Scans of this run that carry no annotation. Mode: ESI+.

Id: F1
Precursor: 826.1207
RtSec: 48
mz: [146.0582, 188.0705, 189.0754, 205.0975, 622.0291, 623.0338, 624.0423]
intensity: [2, 31, 3, 7, 100, 14, 2]

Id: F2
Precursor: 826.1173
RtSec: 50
mz: [146.0595, 188.0702, 189.0740, 205.0977, 622.0289, 623.0323, 624.0322]
intensity: [2, 30, 3, 8, 100, 11, 2]

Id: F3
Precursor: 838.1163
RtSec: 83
mz: [144.0792, 173.1119, 217.0970, 218.0992, 622.0277, 623.0356, 624.0302]
intensity: [14, 3, 18, 2, 100, 12, 2]

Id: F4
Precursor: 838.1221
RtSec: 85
mz: [144.0791, 217.0979, 622.0283, 623.0310]
intensity: [9, 19, 100, 11]

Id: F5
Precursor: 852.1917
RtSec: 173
mz: [115.0394, 157.0475, 185.1640, 231.1713, 232.1684, 465.0859, 469.2400, 482.5237, 622.0331, 623.0300]
intensity: [4, 4, 4, 68, 17, 5, 4, 4, 100, 12]

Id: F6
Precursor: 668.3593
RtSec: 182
mz: [169.0961, 215.1389, 268.1641, 284.1242, 327.1646, 355.1628, 426.2373, 454.2303, 455.2319, 622.0288]
intensity: [100, 89, 44, 50, 30, 46, 29, 70, 21, 46]

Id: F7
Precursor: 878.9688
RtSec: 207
mz: [183.1528, 211.1447, 249.1572, 277.1531, 375.2238, 585.3566, 740.8880, 741.3911, 741.8901, 878.9714]
intensity: [34, 33, 54, 56, 33, 42, 100, 65, 40, 45]

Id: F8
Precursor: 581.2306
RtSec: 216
mz: [159.0804, 182.0993, 195.1063, 196.1131, 197.1195, 210.1269, 211.1330, 212.1348, 301.0713, 508.2405]
intensity: [8, 7, 9, 12, 7, 100, 86, 9, 6, 7]

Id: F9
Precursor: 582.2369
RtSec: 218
mz: [194.0974, 196.1100, 210.1277, 211.1330, 212.1370]
intensity: [2, 2, 100, 96, 10]

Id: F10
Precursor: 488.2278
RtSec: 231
mz: [149.0621, 180.0789, 181.0913, 182.0955, 183.1020, 184.1065, 198.0915, 199.0976, 485.3080, 486.3205]
intensity: [3, 3, 3, 97, 100, 11, 5, 7, 4, 8]

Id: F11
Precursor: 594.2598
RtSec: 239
mz: [196.1127, 197.1188, 198.1181, 202.0742, 240.0887, 305.1604, 409.2588, 471.1475, 549.1926, 576.3941]
intensity: [100, 21, 13, 6, 6, 8, 5, 6, 5, 6]

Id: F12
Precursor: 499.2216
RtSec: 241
mz: [86.0990, 124.0765, 175.0683, 182.0874, 184.0754, 196.1122, 197.1181, 198.1215, 212.1057, 461.2222]
intensity: [3, 4, 6, 4, 5, 100, 44, 11, 8, 3]

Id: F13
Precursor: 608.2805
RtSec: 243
mz: [210.1278, 211.1336, 212.1368]
intensity: [100, 75, 13]

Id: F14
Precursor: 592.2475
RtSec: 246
mz: [158.0610, 159.0886, 194.0995, 196.1116, 197.1168, 198.1180, 343.1650, 344.1703, 345.1715, 466.2343]
intensity: [4, 4, 5, 69, 41, 10, 100, 29, 7, 8]

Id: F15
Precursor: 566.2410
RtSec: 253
mz: [196.1115, 197.1190, 210.1275, 211.1333, 212.1365, 439.2747, 440.2797]
intensity: [4, 3, 98, 100, 14, 2, 3]

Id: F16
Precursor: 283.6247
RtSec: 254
mz: [119.0698, 158.0947, 184.1125, 196.1115, 197.1170, 198.1245, 210.1253, 211.1344, 213.1147, 214.1225]
intensity: [6, 7, 5, 100, 94, 10, 10, 19, 4, 5]

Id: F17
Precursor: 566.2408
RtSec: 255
mz: [194.0975, 195.1027, 196.1103, 197.1187, 210.1271, 211.1328, 212.1368, 276.0678, 277.0724, 439.2741]
intensity: [4, 3, 7, 4, 100, 77, 13, 4, 4, 4]

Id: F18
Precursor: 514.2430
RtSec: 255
mz: [196.1125, 197.1178, 210.1274, 211.1336, 212.1362, 252.0997, 480.2031]
intensity: [14, 10, 92, 100, 16, 2, 4]

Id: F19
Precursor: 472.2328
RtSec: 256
mz: [182.0960, 183.1018, 184.1053]
intensity: [100, 87, 11]

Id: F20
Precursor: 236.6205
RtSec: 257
mz: [144.0457, 156.0769, 165.0697, 167.0732, 172.0399, 182.0950, 183.1025, 184.1057, 198.0680, 199.0717]
intensity: [9, 9, 15, 7, 11, 100, 61, 9, 9, 12]

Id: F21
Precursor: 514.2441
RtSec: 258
mz: [196.1139, 197.1169, 210.0903, 210.1269, 211.0978, 211.1334, 212.1376, 226.1247, 227.1303, 480.2062]
intensity: [11, 9, 14, 96, 9, 100, 13, 6, 6, 5]

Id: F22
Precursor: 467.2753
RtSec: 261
mz: [121.0414, 137.0473, 139.0515, 158.1171, 180.0785, 182.0961, 183.1016, 196.1124, 430.3346, 467.2755]
intensity: [3, 3, 10, 3, 5, 100, 54, 2, 2, 12]

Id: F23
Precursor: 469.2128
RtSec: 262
mz: [139.0490, 173.1317, 180.0795, 181.0877, 182.0962, 183.1019, 184.1070, 303.0512, 304.0571, 467.2756]
intensity: [6, 2, 2, 2, 90, 100, 12, 15, 2, 3]

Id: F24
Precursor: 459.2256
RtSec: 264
mz: [128.1068, 174.1089, 182.0951, 183.1038, 196.1122, 197.1165, 210.1290, 211.0961, 271.0532, 444.2483]
intensity: [4, 4, 8, 7, 100, 33, 4, 5, 4, 4]

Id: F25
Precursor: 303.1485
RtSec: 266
mz: [119.0737, 183.1041, 196.1120, 197.1183, 198.1222, 210.1282, 211.1338, 212.1390, 230.1544, 286.1621]
intensity: [10, 12, 75, 100, 18, 39, 46, 12, 6, 5]

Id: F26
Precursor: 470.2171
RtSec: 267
mz: [139.0471, 182.0961, 183.1020, 184.1054]
intensity: [2, 100, 98, 10]

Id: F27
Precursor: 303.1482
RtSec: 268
mz: [119.0738, 183.1034, 196.1124, 197.1183, 198.1211, 210.1273, 211.1332, 212.1413, 230.1575, 286.1594]
intensity: [7, 9, 100, 97, 15, 61, 52, 8, 7, 10]

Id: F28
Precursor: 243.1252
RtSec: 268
mz: [170.0965, 177.0870, 180.0801, 181.0880, 182.0961, 183.1021, 184.1055, 196.1105, 197.1176, 198.1231]
intensity: [3, 3, 6, 7, 100, 47, 6, 29, 9, 3]

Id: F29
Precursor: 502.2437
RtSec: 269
mz: [133.1052, 173.1258, 182.1026, 183.1053, 187.1497, 196.1120, 197.1177, 198.1225, 199.1510, 210.1292]
intensity: [6, 7, 6, 6, 9, 100, 57, 7, 6, 10]

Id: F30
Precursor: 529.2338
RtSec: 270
mz: [182.0952, 183.0795, 183.1026, 184.0857, 224.1070, 225.1138, 226.1152]
intensity: [31, 7, 21, 6, 100, 71, 5]

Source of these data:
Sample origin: Mus musculus
Instrument: impact
Sample: extract: methanol-water (1:1); material: caecum tissue; method: C18 RP-UHPLC, Bruker Maxis Impact, positive ESI; health: healthy
Project: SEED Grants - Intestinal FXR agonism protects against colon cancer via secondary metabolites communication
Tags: SEED Grants, Mouse, GNPS, Metabolomics
